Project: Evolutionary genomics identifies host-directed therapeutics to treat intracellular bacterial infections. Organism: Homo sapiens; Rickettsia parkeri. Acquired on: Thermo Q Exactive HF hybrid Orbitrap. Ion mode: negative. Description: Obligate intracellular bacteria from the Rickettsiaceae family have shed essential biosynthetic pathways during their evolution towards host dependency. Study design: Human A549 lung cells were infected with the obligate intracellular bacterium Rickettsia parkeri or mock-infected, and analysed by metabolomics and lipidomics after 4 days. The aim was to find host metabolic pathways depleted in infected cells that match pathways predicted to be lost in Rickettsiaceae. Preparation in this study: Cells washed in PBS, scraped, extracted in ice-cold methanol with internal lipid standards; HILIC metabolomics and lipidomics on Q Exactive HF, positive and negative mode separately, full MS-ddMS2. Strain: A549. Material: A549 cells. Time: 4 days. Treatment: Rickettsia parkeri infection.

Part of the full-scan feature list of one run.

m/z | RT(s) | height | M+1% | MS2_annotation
255.8221 | 23 | 1.9e6 | - |
257.8191 | 23 | 1.8e6 | - |
273.8272 | 24 | 2.1e6 | - |
275.8241 | 24 | 2.0e6 | - |
248.9602 | 24 | 2.4e6 | - |
435.9575 | 25 | 1.9e6 | - |
298.9428 | 25 | 6.0e7 | 4 |
325.1841 | 25 | 2.0e6 | 19 |
255.2328 | 25 | 3.8e6 | 19 |
373.0102 | 26 | 3.1e7 | - |
305.0229 | 26 | 2.3e7 | - |
455.0135 | 26 | 2.2e7 | - |
391.2885 | 26 | 2.1e7 | 24 |
291.0073 | 26 | 1.9e7 | 8 |
358.9947 | 26 | 1.5e7 | 9 |
440.9978 | 26 | 1.4e7 | 13 |
377.2727 | 26 | 7.8e6 | - |
276.9914 | 26 | 7.1e6 | - |
605.0050 | 26 | 6.7e6 | - |
223.0194 | 26 | 5.6e6 | - |
426.9820 | 26 | 5.5e6 | 9 |
508.9853 | 26 | 5.2e6 | - |
687.0077 | 26 | 4.3e6 | - |
344.9789 | 26 | 4.3e6 | - |
701.0233 | 26 | 4.0e6 | - |
590.9888 | 26 | 3.9e6 | - |
375.2739 | 26 | 3.5e6 | - |
672.9925 | 26 | 3.2e6 | 16 |
407.1918 | 26 | 1.9e6 | - |
309.1708 | 31 | 1.8e6 | 19 |
293.1760 | 32 | 5.7e6 | 18 |
239.1287 | 34 | 2.2e6 | 14 | C13H19O4-
339.2652 | 37 | 1.8e7 | 22 |
402.2609 | 37 | 3.0e6 | 21 |
277.1809 | 41 | 8.0e6 | 19 |
265.1479 | 42 | 1.5e7 | 13 |
297.1529 | 42 | 2.0e6 | 18 | C16H25O3S-
311.1687 | 50 | 5.8e6 | 19 | C17H27O3S-
293.1791 | 60 | 5.8e6 | 16 |
325.1843 | 60 | 5.3e6 | 21 |
271.2279 | 64 | 7.0e6 | 18 | C16H31O3-
621.3052 | 64 | 2.2e6 | 32 | LPI 20:3, C29H51O12P [M-H]-
526.2576 | 67 | 2.2e6 | 30 |
552.3310 | 68 | 2.9e6 | 23 |
538.3153 | 68 | 2.3e6 | - |
547.2833 | 68 | 4.1e6 | 38 |
301.7889 | 68 | 3.5e6 | - |
578.3155 | 68 | 2.6e6 | 39 |
570.2609 | 68 | 2.2e6 | - |
569.3151 | 68 | 7.8e6 | 33 |
485.2825 | 69 | 2.9e8 | 33 |
567.2857 | 69 | 2.5e6 | 27 |
971.5729 | 69 | 2.2e6 | 70 |
524.2785 | 72 | 2.1e6 | 30 | LPE 22:6, C27H44NO7P [M-H]-
297.2434 | 74 | 1.9e6 | - | C18H33O3-
339.1998 | 74 | 3.3e6 | 20 |
500.2786 | 75 | 8.2e6 | 29 |
552.2738 | 82 | 5.5e6 | 31 |
528.2734 | 85 | 2.6e7 | 28 |
540.3310 | 89 | 3.4e6 | 32 | LPC 16:0, C24H50NO7P [M+HCOO]-
554.3464 | 89 | 4.0e6 | 28 |
473.2825 | 91 | 4.8e6 | 32 | C28H42O4P-
554.3464 | 98 | 1.1e7 | 31 |
540.3309 | 98 | 9.0e6 | 29 |
502.2940 | 99 | 3.3e6 | 25 |
580.3621 | 99 | 9.3e6 | 30 |
566.3464 | 99 | 8.0e6 | 28 | LPC 18:1, C26H52NO7P [M+HCOO]-
524.2992 | 99 | 2.7e6 | 29 |
299.2588 | 99 | 2.5e6 | 20 | C18H35O3-
599.3205 | 100 | 1.2e7 | 33 | LPI 18:0, C27H53O12P [M-H]-
452.2781 | 100 | 5.8e6 | 25 |
478.2938 | 102 | 5.2e6 | 26 |
301.2170 | 102 | 2.6e6 | 23 |
554.2888 | 105 | 1.9e6 | 30 |
390.2682 | 106 | 1.8e6 | 23 |
587.4060 | 107 | 6.3e6 | 30 |
573.3903 | 107 | 4.9e6 | 29 |
580.3621 | 108 | 2.4e6 | - |
566.3464 | 108 | 1.9e6 | 32 | LPC 18:1, C26H52NO7P [M+HCOO]-
485.3375 | 109 | 4.4e6 | 24 |
227.2010 | 111 | 4.7e7 | 15 |
478.2936 | 111 | 5.0e6 | 27 | LPE 18:1, C23H46NO7P [M-H]-
293.1756 | 111 | 1.8e6 | 22 | C17H25O4-
538.3514 | 112 | 2.6e6 | 32 |
524.3357 | 112 | 2.3e6 | 29 |
530.2887 | 113 | 8.2e6 | 31 |
608.3570 | 114 | 2.3e6 | 33 |
277.2169 | 115 | 4.8e6 | 24 |
436.2829 | 115 | 3.6e7 | 24 |
540.3670 | 115 | 5.5e6 | 30 |
526.3513 | 115 | 4.4e6 | 30 |
506.2884 | 118 | 8.5e6 | 28 |
327.2327 | 119 | 2.6e7 | 25 |
438.2989 | 119 | 3.0e6 | 24 |
253.2170 | 124 | 2.2e7 | 17 |
462.2992 | 126 | 4.4e6 | 25 |
387.2753 | 131 | 1.8e6 | 23 |
303.2329 | 133 | 4.1e7 | 22 | C20H32O2 [M-H]-
437.2908 | 136 | 2.2e6 | 28 |
241.2170 | 139 | 2.3e6 | 15 |
279.2329 | 143 | 1.0e7 | 21 |
329.2487 | 146 | 2.3e6 | 25 |
582.3781 | 150 | 5.8e6 | 34 | LPC 18:0, C26H54NO7P [M+CH3COO]-
568.3624 | 150 | 4.8e6 | 31 | LPC 18:0, C26H54NO7P [M+HCOO]-
279.2328 | 152 | 1.4e7 | 21 |
329.2485 | 152 | 6.7e6 | 26 |
480.3095 | 153 | 2.2e7 | 28 |
267.2329 | 153 | 1.8e6 | 17 |
305.2486 | 163 | 7.0e6 | 22 |
355.2642 | 168 | 4.2e6 | 26 |
389.2909 | 168 | 4.4e6 | 25 |
293.1757 | 170 | 3.1e6 | 19 | C17H25O4-
255.2327 | 170 | 2.0e8 | 18 |
511.4730 | 170 | 2.5e6 | 32 | C32H63O4-
337.2360 | 170 | 2.3e6 | 22 |
305.2485 | 171 | 1.3e8 | 22 |
387.2516 | 171 | 3.5e6 | 20 |
439.3064 | 172 | 1.1e7 | 33 |
425.2909 | 172 | 6.4e6 | 25 |
415.2621 | 172 | 5.2e6 | 25 |
422.2912 | 172 | 1.8e6 | 30 |
568.3987 | 173 | 2.0e6 | 34 |
464.3144 | 173 | 2.4e7 | 25 |
415.3064 | 178 | 1.6e7 | 26 |
401.2906 | 178 | 7.7e6 | 23 |
391.2625 | 178 | 5.0e6 | 24 |
331.2642 | 180 | 8.2e6 | 22 |
281.2484 | 181 | 2.4e8 | 20 |
563.5047 | 181 | 3.9e6 | 43 | C36H67O4-
613.5236 | 181 | 3.1e6 | 44 |
377.2728 | 182 | 4.3e6 | - |
363.2516 | 182 | 4.3e6 | 26 |
394.2628 | 182 | 2.0e6 | 23 |
534.3027 | 183 | 2.1e6 | 37 |
533.2920 | 185 | 1.9e6 | - |
465.3042 | 186 | 2.0e8 | 32 |
953.5990 | 186 | 2.5e6 | 69 |
468.3014 | 186 | 2.4e6 | 25 |
931.6175 | 186 | 4.5e6 | 63 | C54H91O8S2-
331.2642 | 186 | 3.5e6 | 22 |
319.2641 | 187 | 7.1e6 | 26 |
547.3077 | 187 | 3.6e6 | - |
441.3220 | 187 | 2.5e6 | 21 |
584.2998 | 187 | 2.5e6 | 23 |
307.2642 | 191 | 2.5e7 | 22 |
269.2486 | 193 | 3.4e6 | 19 |
357.2799 | 193 | 2.0e6 | 26 |
472.3466 | 196 | 2.7e6 | 33 |
295.2641 | 198 | 2.6e6 | 20 |
333.2800 | 203 | 1.9e7 | 25 |
417.3223 | 209 | 2.6e6 | 28 |
718.2145 | 209 | 2.3e6 | 34 |
477.3585 | 209 | 2.0e6 | 30 |
283.2641 | 210 | 3.3e8 | 19 |
492.3459 | 210 | 1.3e7 | 29 |
391.2886 | 210 | 1.0e7 | 31 |
567.5360 | 210 | 5.9e6 | 44 | C36H71O4-
365.2670 | 210 | 5.5e6 | 30 |
505.3753 | 210 | 5.1e6 | - |
615.5396 | 210 | 4.5e6 | 56 |
293.1758 | 210 | 3.8e6 | 24 | C17H25O4-
394.2629 | 210 | 3.2e6 | 20 |
367.2439 | 210 | 2.6e6 | 27 |
468.3150 | 210 | 1.9e6 | 26 |
359.2956 | 210 | 1.9e6 | 24 |
508.3496 | 210 | 1.9e6 | 37 |
447.2704 | 210 | 1.9e6 | 19 |
359.2956 | 214 | 2.4e6 | 24 |
309.2799 | 215 | 2.4e7 | 22 |
765.4724 | 217 | 3.1e6 | 45 |
865.5040 | 219 | 6.6e7 | 54 |
474.3621 | 219 | 5.9e6 | 28 |
385.3112 | 219 | 2.7e6 | 22 |
947.5070 | 219 | 2.2e6 | 64 |
791.4883 | 221 | 2.2e7 | 51 |
335.2956 | 223 | 5.6e6 | 26 |
383.3531 | 225 | 2.3e6 | - |
717.4723 | 226 | 5.6e6 | 42 | PG 32:2, C38H71O10P [M-H]-
867.5194 | 226 | 3.0e6 | 59 | PG 44:11, C50H77O10P [M-H]-
841.5037 | 227 | 5.3e6 | 48 | PG 42:10, C48H75O10P [M-H]-
817.5040 | 227 | 2.6e7 | 49 | C46H74O10P-
843.5175 | 227 | 3.3e6 | 48 |
804.5410 | 228 | 2.0e6 | 58 |
767.4879 | 229 | 1.8e6 | 48 | PG 36:5, C42H73O10P [M-H]-
746.2463 | 230 | 2.6e6 | 35 |
562.3883 | 231 | 2.9e6 | 34 |
607.4225 | 231 | 2.9e6 | 42 |
743.4882 | 233 | 7.5e6 | 45 | PG 34:3, C40H73O10P [M-H]-
805.4884 | 233 | 6.2e6 | 47 | PI 32:2, C41H75O13P [M-H]-
867.5195 | 233 | 2.2e7 | 56 |
361.3113 | 233 | 2.4e6 | 25 |
843.5196 | 234 | 8.9e6 | 53 | PG 42:9, C48H77O10P [M-H]-
855.5072 | 235 | 2.5e6 | 46 |
769.5035 | 237 | 6.4e6 | 50 | PG 36:4, C42H75O10P [M-H]-
717.4725 | 239 | 2.3e6 | 46 | PG 32:2, C38H71O10P [M-H]-
793.5040 | 240 | 2.3e7 | 48 |
869.5353 | 240 | 3.0e6 | 54 | PG 44:10, C50H79O10P [M-H]-
719.4875 | 243 | 1.1e7 | 46 | PG 32:1, C38H73O10P [M-H]-
1354.7836 | 243 | 6.9e6 | 71 | C65H116N3O26-
387.3266 | 243 | 4.4e6 | 32 |
819.5191 | 244 | 1.1e8 | 52 |
1151.7057 | 246 | 1.2e7 | 71 |
311.2954 | 247 | 6.7e6 | 25 |
857.5314 | 247 | 2.2e6 | - |
745.5034 | 247 | 3.8e7 | 46 | PG 34:2, C40H75O10P [M-H]-
502.3937 | 248 | 2.1e6 | 31 |
845.5346 | 249 | 1.7e7 | 51 | PG 42:8, C48H79O10P [M-H]-
869.5346 | 249 | 3.0e6 | 51 |
831.5040 | 250 | 9.4e6 | 51 | PI 34:3, C43H77O13P [M-H]-
881.5196 | 251 | 4.5e6 | 52 | PI 38:6, C47H79O13P [M-H]-
834.5871 | 252 | 2.1e6 | 50 |
580.2150 | 252 | 3.4e6 | 30 |
760.5114 | 253 | 2.7e6 | 47 | PC 30:2, C38H72NO8P [M+CH3COO]-
337.3110 | 253 | 7.1e6 | 25 |
795.5189 | 254 | 7.7e6 | 52 | PG 38:5, C44H77O10P [M-H]-
771.5187 | 255 | 3.9e7 | 47 |
807.5034 | 255 | 1.1e7 | 46 | PI 32:1, C41H77O13P [M-H]-
907.5353 | 255 | 4.9e6 | 60 |
774.2767 | 255 | 2.5e6 | 38 |
363.3267 | 257 | 6.0e6 | 24 |
833.5195 | 258 | 4.2e7 | 47 |
857.5191 | 258 | 3.8e7 | 51 |
782.4981 | 260 | 3.0e6 | 43 | PS 36:4, C42H74NO10P [M-H]-
883.5349 | 262 | 6.8e7 | 54 | PI 38:5, C47H81O13P [M-H]-
821.5347 | 262 | 1.7e7 | 53 | PG 40:6, C46H79O10P [M-H]-
732.4827 | 262 | 2.2e7 | 44 | PS 32:1, C38H72NO10P [M-H]-
719.4876 | 262 | 4.2e6 | 44 | PG 32:1, C38H73O10P [M-H]-
449.3123 | 262 | 3.2e6 | 37 |
733.5506 | 265 | 2.5e7 | 45 |
797.5345 | 265 | 1.7e7 | 47 | PG 38:4, C44H79O10P [M-H]-
808.5141 | 265 | 4.0e6 | 50 | PS 38:5, C44H76NO10P [M-H]-
845.5189 | 265 | 3.3e6 | 53 |
758.4983 | 265 | 2.1e7 | 42 | PS 34:2, C40H74NO10P [M-H]-
719.5351 | 265 | 1.6e7 | 40 |
564.4034 | 265 | 2.3e6 | 40 | LPE 24:0, C29H60NO7P [M-H]-
716.5354 | 265 | 2.2e6 | 38 |
745.5033 | 266 | 1.2e7 | 51 | PG 34:2, C40H75O10P [M-H]-
721.5031 | 266 | 3.6e6 | - | PG 32:0, C38H75O10P [M-H]-
754.2964 | 267 | 5.1e6 | - |
871.5354 | 268 | 6.3e6 | 49 | PI 37:4, C46H81O13P [M-H]-
786.5309 | 269 | 2.4e6 | - | PC 32:3, C40H74NO8P [M+CH3COO]-
736.5148 | 270 | 1.6e7 | 46 | PC 28:0, C36H72NO8P [M+CH3COO]-
847.5507 | 270 | 9.5e6 | 53 | PG 42:7, C48H81O10P [M-H]-
823.5506 | 270 | 6.1e6 | 54 | PG 40:5, C46H81O10P [M-H]-
747.5196 | 271 | 3.9e7 | - | PG 34:1, C40H77O10P [M-H]-
745.5515 | 271 | 1.3e7 | 45 | SM 34:2;O2, C39H77N2O6P [M+HCOO]-
722.4990 | 271 | 1.1e7 | 44 | PC 28:0, C36H72NO8P [M+HCOO]-
784.5144 | 271 | 4.4e6 | 44 | PS 36:3, C42H76NO10P [M-H]-
759.5664 | 271 | 2.1e7 | 49 |
833.5200 | 272 | 1.1e7 | 51 | PI 34:2, C43H79O13P [M-H]-
843.5405 | 273 | 2.5e6 | 52 |
910.5546 | 273 | 1.9e6 | - |
463.3281 | 274 | 5.3e6 | - |
754.2969 | 274 | 4.3e6 | 32 |
773.5348 | 276 | 7.7e7 | 47 | PG 36:2, C42H79O10P [M-H]-
762.5301 | 277 | 3.2e7 | 45 |
748.5146 | 277 | 2.2e7 | 41 |
645.4507 | 277 | 2.0e6 | - |
740.5478 | 277 | 8.9e6 | 46 |
869.5563 | 277 | 3.9e6 | 54 |
811.5519 | 277 | 2.5e6 | - |
812.5481 | 279 | 3.5e6 | 43 |
718.5036 | 279 | 1.8e6 | 53 |
810.5300 | 279 | 1.8e6 | - |
859.5355 | 281 | 8.5e7 | 51 | PI 36:3, C45H81O13P [M-H]-
799.5507 | 281 | 2.1e7 | 51 | PG 38:3, C44H81O10P [M-H]-
750.5207 | 281 | 2.6e6 | 19 |
909.5512 | 282 | 9.2e6 | 55 | PI 40:6, C49H83O13P [M-H]-
823.5509 | 282 | 2.8e6 | - | C46H81O10P [M-H]-
747.5671 | 284 | 7.0e6 | 47 |
733.5514 | 284 | 4.5e6 | 44 | SM 33:1;O2, C38H77N2O6P [M+HCOO]-
754.2969 | 284 | 2.5e6 | 34 |
802.3086 | 284 | 1.9e6 | 37 |
838.5617 | 284 | 1.9e6 | 52 | PC 36:5, C44H78NO8P [M+CH3COO]-
834.5305 | 285 | 4.6e6 | - |
788.5460 | 285 | 4.1e7 | 47 | PC 32:2, C40H76NO8P [M+CH3COO]-
835.5356 | 285 | 3.1e7 | 49 | PI 34:1, C43H81O13P [M-H]-
775.5337 | 286 | 1.2e7 | 29 |
771.5303 | 286 | 4.2e6 | 45 |
825.5644 | 286 | 2.1e6 | - |
608.2470 | 287 | 7.2e6 | 28 |
861.5511 | 287 | 3.9e7 | 49 | PI 36:2, C45H83O13P [M-H]-
863.5578 | 288 | 5.5e6 | - |
885.5514 | 289 | 1.8e8 | 53 | PI 38:4, C47H83O13P [M-H]-
339.3266 | 290 | 6.2e6 | 21 |
365.3423 | 290 | 1.5e7 | 28 |
911.5669 | 292 | 5.6e6 | 56 | PI 40:5, C49H85O13P [M-H]-
736.4934 | 292 | 4.5e6 | 43 | PE 36:5, C41H72NO8P [M-H]-
825.5668 | 292 | 2.3e6 | - | PG 40:4, C46H83O10P [M-H]-
747.5196 | 293 | 3.3e7 | 48 |
810.5305 | 293 | 1.3e7 | 51 |
1496.0438 | 293 | 2.7e6 | 88 |
760.5144 | 295 | 4.6e7 | 47 | PS 34:1, C40H76NO10P [M-H]-
686.4775 | 295 | 5.3e6 | 42 |
391.3582 | 295 | 5.8e6 | 27 |
801.5498 | 295 | 2.9e6 | - |
824.5458 | 296 | 2.3e6 | - | C45H79NO10P-
873.5506 | 297 | 3.0e7 | 50 | PI 37:3, C46H83O13P [M-H]-
845.5558 | 298 | 2.3e6 | 65 |
773.5344 | 299 | 4.4e6 | - |
871.5717 | 300 | 3.9e6 | 55 |
899.5667 | 300 | 3.7e6 | 60 | PI 39:4, C48H85O13P [M-H]-
777.5521 | 300 | 2.0e6 | - |
1464.1512 | 303 | 3.2e6 | 100 |
761.5823 | 303 | 9.7e7 | 48 |
747.5673 | 303 | 5.8e7 | 46 |
744.5675 | 303 | 7.1e6 | 51 |
687.5428 | 303 | 4.9e6 | 48 |
505.3753 | 306 | 1.5e7 | 35 |
491.3593 | 306 | 6.8e6 | 32 |
463.3283 | 306 | 2.9e6 | 29 |
751.5337 | 307 | 7.9e6 | 24 |
911.5666 | 307 | 2.9e7 | 52 | PI 40:5, C49H85O13P [M-H]-
764.5462 | 307 | 2.5e7 | 52 | PC 30:0, C38H76NO8P [M+CH3COO]-
705.5082 | 307 | 1.5e7 | 38 |
773.5355 | 307 | 6.4e6 | - |
861.5511 | 307 | 5.4e8 | 51 | PI 36:2, C45H83O13P [M-H]-
801.5668 | 307 | 1.4e8 | 50 | PG 38:2, C44H83O10P [M-H]-
859.5330 | 307 | 2.6e6 | - |
861.0929 | 307 | 1.8e6 | - |
887.5668 | 308 | 1.5e9 | 52 | PI 38:3, C47H85O13P [M-H]-
750.5314 | 308 | 1.7e7 | - | PC 30:0, C38H76NO8P [M+HCOO]-
221.8924 | 308 | 1.4e7 | 18 |
221.8994 | 308 | 1.0e7 | 21 |
222.1431 | 308 | 6.7e6 | - |
222.1501 | 308 | 5.4e6 | - |
888.4682 | 308 | 4.4e6 | - |
887.0904 | 308 | 3.8e6 | 75 |
715.4927 | 308 | 2.6e6 | - |
880.2040 | 308 | 2.1e6 | - |
885.5498 | 308 | 1.6e7 | 55 | PI 38:4, C47H83O13P [M-H]-
265.1477 | 308 | 6.2e6 | - |
821.5554 | 308 | 5.5e6 | 49 |
859.5734 | 308 | 4.3e6 | - |
794.5350 | 308 | 4.0e6 | 58 |
888.0511 | 308 | 3.9e6 | - |
644.4672 | 308 | 3.4e6 | - |
758.4985 | 308 | 3.4e6 | - |
744.5223 | 308 | 3.2e6 | - |
589.4515 | 308 | 3.2e6 | - |
887.1054 | 308 | 2.6e6 | - |
774.5301 | 309 | 9.5e7 | 44 | PS 35:1, C41H78NO10P [M-H]-
871.5721 | 309 | 4.9e7 | 50 |
836.5456 | 309 | 4.5e7 | 59 | PS 40:5, C46H80NO10P [M-H]-
847.5719 | 309 | 3.1e7 | 56 |
391.2885 | 309 | 6.1e6 | - |
770.5378 | 309 | 3.6e6 | - |
758.5359 | 309 | 1.9e6 | - |
309.1738 | 309 | 1.8e6 | - |
812.5459 | 309 | 3.7e8 | 49 |
913.5823 | 309 | 2.6e8 | 56 | PI 40:4, C49H87O13P [M-H]-
786.5302 | 309 | 2.2e8 | 46 | PS 36:2, C42H78NO10P [M-H]-
760.5145 | 309 | 1.6e8 | 42 | PS 34:1, C40H76NO10P [M-H]-
746.5354 | 309 | 5.3e7 | 50 |
800.5465 | 309 | 4.0e7 | - | PS 37:2, C43H80NO10P [M-H]-
720.4981 | 309 | 3.9e7 | 44 |
810.5303 | 309 | 3.6e7 | 51 |
659.5142 | 309 | 1.8e7 | 45 |
673.4817 | 309 | 1.8e7 | 51 |
301.7910 | 309 | 1.2e7 | - |
700.4939 | 309 | 8.2e6 | 32 | PE 33:2, C38H72NO8P [M-H]-
311.1686 | 309 | 7.4e6 | - | C17H27O3S-
325.1841 | 309 | 6.7e6 | - |
850.5580 | 309 | 6.1e6 | - |
670.4832 | 309 | 5.9e6 | - | C37H70NO7P [M-H]-
784.5142 | 309 | 5.5e6 | - |
339.1996 | 309 | 4.3e6 | - |
885.5896 | 309 | 4.2e6 | - |
377.2728 | 309 | 3.7e6 | - |
925.5834 | 309 | 3.5e6 | 69 |
744.4939 | 309 | 2.9e6 | - |
228.3967 | 309 | 2.6e6 | - |
732.4844 | 309 | 2.6e6 | - |
228.6479 | 309 | 2.0e6 | - |
852.5815 | 309 | 2.0e6 | - |
353.2001 | 309 | 1.9e6 | - |
707.5240 | 310 | 1.1e8 | 44 |
875.5668 | 310 | 5.5e7 | 56 | PI 37:2, C46H85O13P [M-H]-
712.4930 | 310 | 3.3e7 | 45 | PE 34:3, C39H72NO8P [M-H]-
899.5665 | 310 | 2.9e7 | 59 | PI 39:4, C48H85O13P [M-H]-
838.5601 | 310 | 2.8e7 | 50 |
738.5091 | 310 | 1.7e7 | 33 | PE 36:4, C41H74NO8P [M-H]-
824.5459 | 310 | 1.6e7 | 54 | C45H79NO10P-
826.5616 | 310 | 1.5e7 | - |
772.5507 | 310 | 7.3e6 | - |
702.5452 | 310 | 5.5e6 | 45 |
798.5309 | 310 | 4.3e6 | - |
297.1527 | 310 | 3.5e6 | - |
686.4774 | 310 | 3.2e6 | - |
731.5238 | 310 | 2.9e6 | - |
699.4979 | 310 | 2.7e6 | - |
228.4026 | 310 | 2.4e6 | - |
827.5829 | 310 | 2.6e7 | 59 | PG 40:3, C46H85O10P [M-H]-
901.5791 | 310 | 1.6e7 | 42 | PI 39:3, C48H87O13P [M-H]-
759.5193 | 310 | 1.1e7 | - | C41H76O10P-
796.5511 | 310 | 8.4e6 | 45 |
840.5774 | 310 | 6.6e6 | - |
799.5517 | 310 | 5.6e6 | - | PG 38:3, C44H81O10P [M-H]-
849.5464 | 310 | 1.9e6 | - |
733.5398 | 310 | 5.3e6 | - |
